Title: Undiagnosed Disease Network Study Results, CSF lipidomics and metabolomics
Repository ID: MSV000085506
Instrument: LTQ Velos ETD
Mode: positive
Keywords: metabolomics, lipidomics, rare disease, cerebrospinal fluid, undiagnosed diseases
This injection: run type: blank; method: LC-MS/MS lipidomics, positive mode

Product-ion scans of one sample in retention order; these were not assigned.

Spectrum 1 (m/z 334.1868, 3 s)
97.0688 272
99.0983 209
101.0652 365
109.0925 186
113.0850 261
115.0352 275
149.1249 210
167.1431 148
169.0997 298
170.9732 308
271.0441 153
299.2275 280
316.2556 292
317.1678 999

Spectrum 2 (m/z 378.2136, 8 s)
97.1360 365
99.0519 409
113.1189 245
115.0338 221
123.0853 147
157.1169 282
293.0945 320
315.1160 264
316.0530 150
318.1984 506
333.8928 204
343.1735 295
360.1662 999
361.1833 807

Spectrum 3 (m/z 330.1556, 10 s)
145.1621 57
169.1244 80
186.1607 178
207.1694 102
211.0688 54
245.1235 51
253.0980 105
255.1641 61
267.1576 68
270.0808 76
285.1809 75
295.1840 135
312.1725 320
313.1218 999

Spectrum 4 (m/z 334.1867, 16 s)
97.0555 426
109.0929 194
113.0316 316
149.0557 336
155.0624 186
157.1166 140
167.0987 179
169.1286 346
171.1882 475
204.1364 141
257.0880 149
299.2271 269
316.1120 305
317.1143 999

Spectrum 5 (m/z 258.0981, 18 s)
95.1099 21
97.0964 14
100.1121 16
136.0617 23
152.1583 31
181.1571 36
212.1815 24
213.1920 113
214.1402 41
216.1803 19
223.0371 248
230.2230 45
240.2187 236
241.1375 999

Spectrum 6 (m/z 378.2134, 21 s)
97.1210 402
111.1371 154
113.0560 189
115.0299 241
123.1339 284
157.0347 330
285.0862 149
303.2926 182
315.0411 157
319.1057 163
320.1678 149
343.1661 320
360.1241 909
361.1475 999

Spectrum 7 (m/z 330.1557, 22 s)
123.0498 46
141.1149 67
169.0887 48
186.0719 107
198.0634 46
207.1495 98
253.1242 119
258.1816 77
267.1155 55
270.0540 95
285.1927 74
295.0861 92
312.1366 299
313.0855 999

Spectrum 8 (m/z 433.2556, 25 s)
141.1775 128
285.0981 157
289.2612 233
293.3076 143
320.9185 359
322.9642 210
345.1937 213
373.0990 223
375.0064 362
389.2121 199
397.0701 170
398.2112 159
415.2345 999
416.2971 954

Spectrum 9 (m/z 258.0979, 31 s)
158.1874 21
186.1826 33
197.1656 29
198.1082 48
199.2249 18
210.2251 20
212.1048 19
213.0563 85
217.1115 30
222.9912 58
230.2123 19
240.2441 280
241.1229 999
241.8743 22

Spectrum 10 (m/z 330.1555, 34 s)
157.0991 19
169.0651 27
186.1535 46
207.1697 44
245.0304 21
253.1116 40
255.9663 22
270.0710 31
272.1306 18
285.1665 23
295.0180 55
312.0304 63
313.1635 327
330.1558 999

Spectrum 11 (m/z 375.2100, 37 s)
255.0938 95
275.0602 89
290.8649 118
301.0155 89
313.2409 98
315.2018 282
317.2725 162
319.1241 230
331.0356 229
339.3468 110
340.2217 133
347.2712 111
357.1785 999
358.1994 576

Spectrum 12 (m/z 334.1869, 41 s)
96.9934 363
101.0985 470
113.0871 294
115.1053 375
123.0675 220
141.0807 193
149.0079 277
157.0542 210
167.1192 219
169.0830 266
171.1338 523
299.1722 276
316.1745 342
317.0849 999

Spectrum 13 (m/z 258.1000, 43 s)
111.0817 33
137.0616 18
154.0802 22
167.9932 21
173.1605 28
198.1646 27
199.0742 31
212.0546 24
213.1643 125
223.0293 156
230.9945 17
235.1472 28
241.1225 999
241.9644 22

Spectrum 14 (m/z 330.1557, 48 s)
145.1192 53
169.0530 77
186.0073 106
207.0841 106
253.0500 144
254.0467 52
255.1872 62
267.1593 93
272.2842 55
284.0604 55
285.0432 90
294.9590 50
312.0939 302
313.1046 999

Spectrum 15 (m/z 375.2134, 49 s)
179.0774 143
277.1004 125
290.0870 124
291.0791 140
313.1692 143
315.0867 364
317.1843 218
319.0891 203
329.1967 153
331.0873 202
339.1866 141
340.1526 196
357.2046 871
358.1613 999

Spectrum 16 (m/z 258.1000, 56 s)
157.9141 16
184.1625 17
185.2319 16
195.1755 18
199.1406 36
213.2192 93
214.1383 20
215.2732 17
223.1387 135
226.2070 25
239.0735 53
240.0955 278
241.0952 999
241.9272 36

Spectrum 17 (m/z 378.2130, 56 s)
97.0645 757
99.0439 999
123.0808 855
131.0710 540
204.8910 412
263.1884 506
354.9281 525
360.1154 855

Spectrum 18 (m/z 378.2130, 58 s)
97.0924 251
99.0934 489
101.0563 183
113.0902 268
115.1449 223
141.1779 185
157.1739 305
248.2467 178
314.9600 171
318.9818 163
320.0557 161
343.1730 328
360.2147 999
361.2593 736

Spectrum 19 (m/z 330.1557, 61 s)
169.2150 77
186.0912 99
207.2665 113
211.1536 58
238.1794 54
253.1266 120
267.1873 124
272.2210 137
284.2696 92
285.3102 73
286.0973 71
295.1716 184
312.1882 412
313.1490 999

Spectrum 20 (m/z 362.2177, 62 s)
97.1361 90
99.0519 116
113.0991 122
122.9789 61
139.0909 59
141.1322 67
157.0467 106
299.0740 73
302.1299 127
303.1760 74
317.3029 73
327.1340 228
344.1039 238
345.1759 999

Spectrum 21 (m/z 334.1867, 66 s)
97.1270 333
99.0434 234
109.1319 202
111.1020 226
113.0561 414
115.0380 407
141.0721 170
149.0938 207
167.1627 237
169.1154 373
171.1794 466
299.1562 342
316.1801 330
317.1852 999

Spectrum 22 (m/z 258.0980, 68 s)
170.1956 15
184.1214 20
198.0673 38
199.0066 35
200.1715 31
212.1277 23
213.1954 115
216.0741 41
217.2422 22
223.2171 155
230.2250 16
240.2392 225
241.1176 999
241.7746 38

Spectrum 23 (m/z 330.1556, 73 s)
169.0342 77
186.0063 101
207.1707 70
256.2306 87
258.1447 86
267.2180 71
270.1454 97
271.2312 74
272.1071 87
285.2631 67
295.1640 149
312.2297 335
313.1909 999
314.0342 58

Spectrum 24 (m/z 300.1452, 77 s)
152.8687 43
168.1020 36
189.0646 53
227.9359 31
241.0249 63
242.1267 41
254.2223 37
255.1081 47
264.1827 90
265.1053 90
281.3259 55
282.1931 478
283.1086 999
283.9450 36

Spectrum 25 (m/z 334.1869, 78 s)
97.1051 388
99.0651 219
101.0740 444
109.0854 197
113.0867 323
115.0600 282
149.0836 191
157.0726 232
167.1073 205
169.0731 252
171.1055 307
299.0657 222
316.1786 402
317.1570 999

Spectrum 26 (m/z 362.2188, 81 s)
97.0564 88
99.1039 150
113.0847 110
115.0961 57
141.1017 55
157.0969 139
232.1426 54
285.1871 56
302.1093 138
303.1518 92
325.9114 84
327.0533 224
344.1573 235
345.1271 999

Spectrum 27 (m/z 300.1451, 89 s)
167.9590 39
212.1544 55
218.0369 29
223.0775 31
227.1188 38
237.0371 30
241.1776 75
250.0300 31
254.2560 50
255.2673 31
264.1952 68
272.1245 38
282.0971 545
283.1028 999

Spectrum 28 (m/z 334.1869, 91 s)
97.0806 350
98.9546 152
101.0826 336
109.0956 170
113.1214 247
115.1290 253
149.0110 262
167.1156 162
169.0771 248
171.0387 408
257.0705 162
299.1015 267
316.1725 355
317.0523 999

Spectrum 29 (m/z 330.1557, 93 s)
169.0467 96
186.0040 110
187.0476 40
207.1219 97
253.1837 114
254.1912 48
267.1717 73
269.9652 75
271.0503 74
272.0453 70
285.0883 45
295.1752 228
312.1779 334
313.1000 999

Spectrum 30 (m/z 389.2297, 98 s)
182.9483 91
257.1122 91
315.0108 106
329.1037 432
331.2556 179
333.1338 142
343.2765 117
344.1753 95
345.0981 120
347.0394 135
353.2865 243
354.2799 164
371.1722 828
372.2036 999

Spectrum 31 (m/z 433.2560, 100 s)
123.1178 116
289.1393 163
319.0515 133
320.8947 376
322.9191 223
345.2118 242
373.2118 467
375.1623 134
387.2715 199
389.0744 238
392.0904 116
397.4315 173
415.1609 999
416.2120 952

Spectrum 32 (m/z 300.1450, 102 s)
123.0406 26
157.0971 26
179.0672 30
223.2755 28
237.1512 38
240.1781 48
241.2661 91
254.2298 130
255.2810 86
264.3242 35
270.1300 27
280.9370 43
282.2697 594
283.1765 999

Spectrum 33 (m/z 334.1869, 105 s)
97.1166 417
99.0636 271
101.1396 467
109.1385 246
111.0833 254
113.1272 283
115.0597 277
149.1065 273
167.1377 232
169.1331 302
171.0908 389
299.1649 216
316.1902 480
317.1169 999

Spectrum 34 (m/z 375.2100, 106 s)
249.2668 108
255.1109 113
279.3422 108
287.2328 184
290.9624 109
301.1333 124
315.0800 419
317.0887 454
319.3081 235
329.3504 195
331.1033 309
339.1830 245
357.1845 999
358.2357 459

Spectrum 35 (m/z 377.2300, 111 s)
247.2738 107
278.9708 102
289.1168 148
292.9876 106
317.0752 436
319.1875 192
321.1184 99
331.2293 169
333.1509 113
341.2217 126
342.2606 175
359.1811 999
360.1904 252
377.2345 874

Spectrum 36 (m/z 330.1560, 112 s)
169.0646 161
186.0512 114
207.1251 69
223.0185 60
253.2567 109
256.1846 56
270.1395 95
271.1810 56
272.0038 49
284.3067 71
285.1620 55
295.2453 104
312.2610 311
313.2028 999

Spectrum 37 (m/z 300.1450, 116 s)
159.0056 32
194.1862 39
197.1671 77
212.1544 30
223.1450 57
226.1201 52
237.2086 39
254.0962 76
258.1764 46
258.9510 74
264.2581 94
264.9937 72
282.1005 476
283.1248 999

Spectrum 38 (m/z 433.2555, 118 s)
127.0876 193
275.1109 223
289.0880 233
320.9325 442
322.9771 441
335.2144 149
345.1070 175
373.0999 401
375.0271 256
388.8309 143
391.1832 142
398.2319 138
415.1918 999
416.1935 944

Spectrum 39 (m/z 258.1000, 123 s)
56.9478 16
121.9499 24
168.1807 34
198.0172 42
198.9912 21
209.2615 23
213.1745 67
215.2690 19
216.9814 31
222.2662 44
223.1028 71
240.0639 254
241.1503 999
258.0982 501

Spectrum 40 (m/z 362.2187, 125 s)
97.0337 75
99.1006 119
101.1099 75
111.0796 63
113.0246 67
157.0575 90
281.1479 47
284.9897 65
299.1774 45
302.2675 101
303.0563 46
327.1722 144
344.1328 206
345.1498 999

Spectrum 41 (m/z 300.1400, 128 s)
199.1994 6
212.1129 9
240.2392 19
242.3002 6
254.2468 18
256.1865 9
258.9544 9
282.1236 106
283.1282 202
300.1408 999

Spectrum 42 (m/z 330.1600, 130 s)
169.1888 42
186.1686 54
187.1922 21
207.2399 25
227.2341 21
235.1591 21
253.1477 58
267.1398 36
270.1367 34
272.2085 26
295.1311 41
312.1807 185
313.2019 502
330.1609 999

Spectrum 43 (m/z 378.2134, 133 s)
95.0340 92
97.1234 178
99.0609 129
101.1147 121
113.0618 133
115.0874 136
123.0965 170
157.1227 154
248.2328 123
318.1829 105
333.1444 97
343.1902 270
360.3504 984
361.1680 999

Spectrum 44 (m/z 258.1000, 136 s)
104.0790 33
153.1911 33
156.1819 20
182.1205 25
196.1179 27
198.1525 46
199.1083 22
200.2255 37
212.1079 24
213.1234 80
223.1665 95
230.0589 28
240.1629 250
241.1108 999

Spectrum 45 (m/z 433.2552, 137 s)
141.1577 125
275.1758 120
289.2062 144
313.2053 380
320.9130 289
322.8366 257
334.9940 395
355.8199 107
361.0387 99
375.0751 148
389.1770 121
398.2841 132
415.2207 946
416.2041 999

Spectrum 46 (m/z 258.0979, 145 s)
125.1061 23
137.1175 27
170.2063 19
198.2383 53
200.1816 32
212.2007 53
213.2209 82
214.1409 51
216.0374 42
223.0535 84
225.9661 20
230.2508 20
240.0881 241
241.1201 999

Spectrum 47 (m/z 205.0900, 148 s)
95.0813 67
115.9530 47
117.0602 60
122.1141 22
123.1670 43
131.0447 88
147.1583 195
149.1499 999
159.0255 114
161.1565 81
163.2125 370
169.1645 41
177.1986 313
187.1054 851

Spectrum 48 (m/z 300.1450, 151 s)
153.9978 21
166.1190 48
213.1594 22
237.0835 21
239.1826 169
240.1410 73
241.0916 36
242.1877 45
254.2589 51
258.2116 32
265.1509 22
268.1018 99
282.1262 294
283.1950 999

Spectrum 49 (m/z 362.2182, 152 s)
97.0651 427
99.0439 720
104.9919 334
108.0582 163
111.0798 287
113.0595 305
115.0754 261
116.0530 814
123.0807 267
128.9537 793
157.0851 173
164.9212 628
204.9392 999
280.8986 604

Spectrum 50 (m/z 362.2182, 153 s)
97.1186 144
99.0553 97
101.1122 104
113.0888 68
115.1540 54
157.1578 74
277.1710 57
280.7925 128
302.1552 64
303.0838 115
319.0904 76
327.0993 134
344.0807 321
345.1522 999

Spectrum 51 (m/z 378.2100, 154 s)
92.1017 71
97.0647 105
99.0441 172
109.8841 85
123.0806 89
128.9539 999
164.9223 109
184.8853 82
188.1576 62
192.9247 86
234.9187 132
237.1229 79
266.8972 91
330.2285 77

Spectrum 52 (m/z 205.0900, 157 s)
85.0854 36
97.1055 47
99.0891 50
109.0523 56
115.0615 76
119.0078 39
121.1533 80
145.1520 148
147.1074 214
149.0825 481
159.1885 274
161.1741 160
177.1542 278
187.1554 999

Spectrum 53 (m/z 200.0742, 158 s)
84.0278 39
86.0695 64
100.0686 65
111.0784 63
123.1587 45
139.0801 105
140.0768 268
156.9801 45
158.1624 999
158.9149 61
168.1599 190
180.9301 40
182.0563 948
183.1321 179

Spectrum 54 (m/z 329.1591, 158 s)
104.9928 27
128.9537 89
145.1047 588
157.0832 27
183.0622 24
186.0585 999
207.1260 23
209.0795 24
248.0937 25
255.1216 32
256.1238 43
258.0984 116
297.1315 54
329.1559 794

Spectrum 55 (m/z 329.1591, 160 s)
183.1083 79
186.1491 103
207.1388 192
244.8516 107
248.1758 283
249.0591 112
253.1806 189
256.1979 154
263.1764 98
272.2415 117
295.1936 142
298.2198 151
312.2256 406
313.1394 999

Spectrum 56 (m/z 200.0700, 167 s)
99.1369 14
123.1576 34
135.1709 34
140.1608 118
140.9763 15
142.0784 105
155.0838 29
158.1993 999
160.0738 34
163.0903 20
164.1652 16
168.1655 151
182.1792 910
183.2083 457

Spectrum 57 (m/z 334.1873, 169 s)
99.0620 227
109.1173 247
113.0861 320
123.0444 189
141.1448 207
149.0087 310
157.1474 252
167.0288 254
169.1392 212
171.0627 587
257.1852 219
299.0468 255
316.3165 360
317.2492 999

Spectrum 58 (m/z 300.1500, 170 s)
212.1024 13
219.0974 28
226.0288 10
237.1028 15
239.9706 23
241.2059 14
242.2093 11
254.2871 22
255.2492 17
263.9914 15
265.2700 19
282.0198 92
283.0934 401
300.1466 999

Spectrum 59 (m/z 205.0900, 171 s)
99.0823 127
106.9796 53
135.0906 78
143.0651 62
147.0554 437
149.1031 504
159.0669 81
161.1515 336
163.0647 438
169.1353 114
170.0794 51
177.0864 572
187.1317 999
188.0758 156

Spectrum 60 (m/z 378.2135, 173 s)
97.0643 587
99.0443 632
123.0811 531
128.9540 999
129.8927 352
131.0700 381
138.9932 367
177.1045 288
231.8821 332
344.4150 328

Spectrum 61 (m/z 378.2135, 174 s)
97.0657 268
99.0351 164
111.0236 216
113.1189 226
115.1005 196
157.0900 188
292.9877 211
315.1321 160
318.1805 211
321.2081 136
334.2735 132
343.1467 219
360.2135 999
361.2209 819

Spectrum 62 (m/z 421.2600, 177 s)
291.2190 94
307.0505 146
333.2961 95
338.8776 96
347.2532 92
359.3578 186
361.1426 362
363.1510 214
377.0725 207
379.2389 110
385.3427 106
389.3132 133
403.2076 999
404.2259 355

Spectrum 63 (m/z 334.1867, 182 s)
99.0103 231
101.1302 259
109.1270 174
111.1517 145
113.0675 171
115.1055 203
149.0377 194
167.1566 133
169.0706 278
171.1105 415
257.1758 134
299.1702 203
316.1118 357
317.1866 999

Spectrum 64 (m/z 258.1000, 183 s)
95.1280 22
167.1271 32
186.1089 52
196.1246 19
197.9352 61
199.1278 22
211.2318 25
212.1882 28
213.0306 82
223.0515 79
226.2445 33
240.1254 190
241.0942 999
242.0775 21

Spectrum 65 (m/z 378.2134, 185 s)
97.0647 999
99.0439 936
101.0598 728
111.0811 536
115.0753 833
123.0804 556
130.0990 498
141.0912 503
173.0432 438
237.1852 589
298.6877 480
307.7406 427
327.2738 478
360.1852 589

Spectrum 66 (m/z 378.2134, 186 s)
97.1027 326
99.1366 355
101.0511 208
115.1357 275
123.0892 136
248.2046 261
293.0036 130
318.0813 188
320.2192 152
337.0736 134
342.2822 131
343.2738 253
360.2676 999
361.1821 649

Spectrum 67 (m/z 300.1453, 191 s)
156.1894 22
172.0134 37
199.0841 23
203.8031 33
213.0301 18
215.0529 46
228.1560 51
240.0969 64
241.0301 36
254.1757 65
255.1330 47
268.1793 41
282.2417 340
283.1424 999

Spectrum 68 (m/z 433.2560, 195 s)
275.1348 101
289.1447 177
315.3842 86
319.0594 87
320.9445 238
322.9267 291
345.1059 151
373.0999 299
375.0342 136
387.3545 114
389.0845 131
398.2346 129
415.0867 999
416.1886 771

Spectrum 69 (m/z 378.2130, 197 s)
94.0194 361
97.0650 648
99.0441 999
101.1046 393
104.0174 379
115.0760 519
123.0803 521
149.0277 358
151.1870 333
190.0565 380
245.7529 401
360.2325 463

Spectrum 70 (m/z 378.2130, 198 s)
99.0167 255
113.0636 154
115.1045 182
123.0844 240
142.1675 153
157.0223 153
276.2541 153
318.3147 214
319.0874 164
334.1145 148
342.3000 239
343.1456 249
360.1718 999
361.2010 584

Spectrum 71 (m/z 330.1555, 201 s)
169.1854 88
186.0104 69
207.1035 114
215.2037 58
253.1897 126
267.1771 118
269.2437 57
270.2059 250
272.1684 88
273.2926 61
294.2745 71
295.1319 198
312.1933 404
313.1987 999

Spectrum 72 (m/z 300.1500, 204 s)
81.1072 31
93.0241 36
169.1378 61
194.2505 41
237.1437 49
240.1669 66
241.0772 46
254.1964 106
256.2319 57
259.1033 39
264.2162 72
265.2454 31
282.1247 446
283.1762 999

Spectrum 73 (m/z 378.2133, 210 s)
97.0740 190
111.1227 132
115.0599 130
123.1076 148
157.1387 161
231.2445 157
317.9909 188
320.2011 196
332.3051 130
334.1330 127
343.1882 205
355.0560 134
360.2407 999
361.1533 876

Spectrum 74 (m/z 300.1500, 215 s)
155.0362 41
223.0525 63
236.2187 55
237.2426 70
240.1100 52
241.0509 87
254.1254 127
255.1149 64
257.2931 60
258.2204 47
258.9829 53
264.1160 65
282.2489 582
283.1433 999

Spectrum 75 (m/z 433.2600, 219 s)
141.1004 110
210.9970 140
225.1120 113
289.1951 167
319.0467 138
320.8511 556
322.9188 346
345.1905 150
373.1927 188
375.0802 246
389.1111 139
397.1594 140
415.2413 999
416.2548 727

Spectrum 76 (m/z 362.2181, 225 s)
97.0795 108
99.0273 209
101.0822 81
113.1225 140
115.1344 57
141.1623 67
157.0729 147
302.1721 77
303.0561 93
305.0479 66
327.2287 165
344.4196 339
345.2284 999
362.2139 154

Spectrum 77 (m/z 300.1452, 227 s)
168.1912 46
176.1720 50
212.1793 32
240.2750 43
241.0819 111
242.1253 51
254.1650 106
255.1374 47
256.1650 51
259.0489 46
264.1517 45
265.0504 34
282.2917 371
283.1147 999

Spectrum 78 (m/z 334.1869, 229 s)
97.1282 309
99.0993 196
101.1254 415
109.0235 274
111.0483 207
113.0464 227
115.0234 274
123.1335 172
149.1349 204
167.1041 199
169.1617 349
171.1237 525
316.3670 370
317.1682 999

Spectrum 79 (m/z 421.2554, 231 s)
253.0929 94
291.1033 102
319.0396 86
321.1997 103
333.1172 143
337.1274 86
361.1333 574
363.1745 195
377.1065 221
379.1529 93
385.2978 160
386.2556 80
403.2266 999
404.2948 264

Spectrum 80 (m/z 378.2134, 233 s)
99.0443 999
103.9980 395
113.0602 717
115.0755 495
123.0804 743
129.0777 459
230.0348 437
233.7633 501
355.1276 457
360.2245 939

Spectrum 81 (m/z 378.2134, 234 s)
97.0484 299
99.0242 299
111.0373 144
115.1138 336
123.1433 210
141.0899 232
157.1323 340
248.1649 221
317.9548 192
318.8849 158
337.1069 204
343.2817 354
360.2162 978
361.2051 999

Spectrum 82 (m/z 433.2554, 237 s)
275.1326 196
313.1565 109
320.8906 282
323.0050 282
329.2096 134
345.2552 125
359.1187 125
373.1629 464
375.1612 223
389.1888 238
397.1032 165
398.2711 134
415.2303 999
416.2589 821

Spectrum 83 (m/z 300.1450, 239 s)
129.1510 26
168.0958 31
190.1220 28
225.2256 36
239.2038 48
240.1868 99
241.1198 72
242.1385 29
255.0510 89
257.9247 54
268.0674 35
282.1091 522
283.1522 999
283.7553 60

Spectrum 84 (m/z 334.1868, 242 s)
97.0267 409
101.0346 321
109.0256 283
113.1161 379
115.1173 297
149.0909 211
155.1006 179
167.1374 287
169.0584 321
171.1389 477
299.1020 368
316.1650 492
317.0865 999
334.1852 273

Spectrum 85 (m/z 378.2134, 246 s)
97.0804 297
99.0136 391
113.1025 235
115.0643 326
123.1016 210
157.0477 151
248.1237 174
290.9602 142
315.2139 139
318.2397 163
337.0166 265
343.1816 233
360.2531 999
361.1382 739

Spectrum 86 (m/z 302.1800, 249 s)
97.0981 14
138.1429 16
145.1627 22
158.0490 999
227.1412 15
267.1606 18
284.1140 20
285.1280 104

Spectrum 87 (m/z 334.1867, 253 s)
97.0522 378
99.0260 188
109.0338 161
111.0462 164
113.0478 199
115.0169 319
139.0512 123
149.0941 190
167.0775 169
169.0412 197
171.1440 463
299.0991 281
316.2311 359
317.1233 999

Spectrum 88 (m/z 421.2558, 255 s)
239.1288 73
321.2425 116
333.0686 203
336.9550 58
347.1866 107
358.7780 63
361.1084 361
362.0600 65
363.1499 228
375.7249 60
377.0800 85
385.2049 153
403.2102 999
404.1543 167

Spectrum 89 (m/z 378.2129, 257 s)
97.0650 845
99.0442 999
113.0599 540
123.0808 484
141.0918 662
309.8252 425
357.1794 292
360.1123 588
360.2633 347

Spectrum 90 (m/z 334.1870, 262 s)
97.1204 360
101.1293 411
109.0553 217
113.0820 362
115.0300 254
131.1104 161
149.0649 162
157.1430 207
167.1037 174
169.1177 248
171.1299 398
299.2470 250
316.2239 279
317.2252 999

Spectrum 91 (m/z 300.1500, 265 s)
167.8036 45
171.0993 31
196.2146 33
201.1241 51
216.2417 34
223.2158 53
240.1311 65
241.0933 82
242.0596 34
244.0543 49
264.1190 62
265.2908 44
282.1210 390
283.1396 999
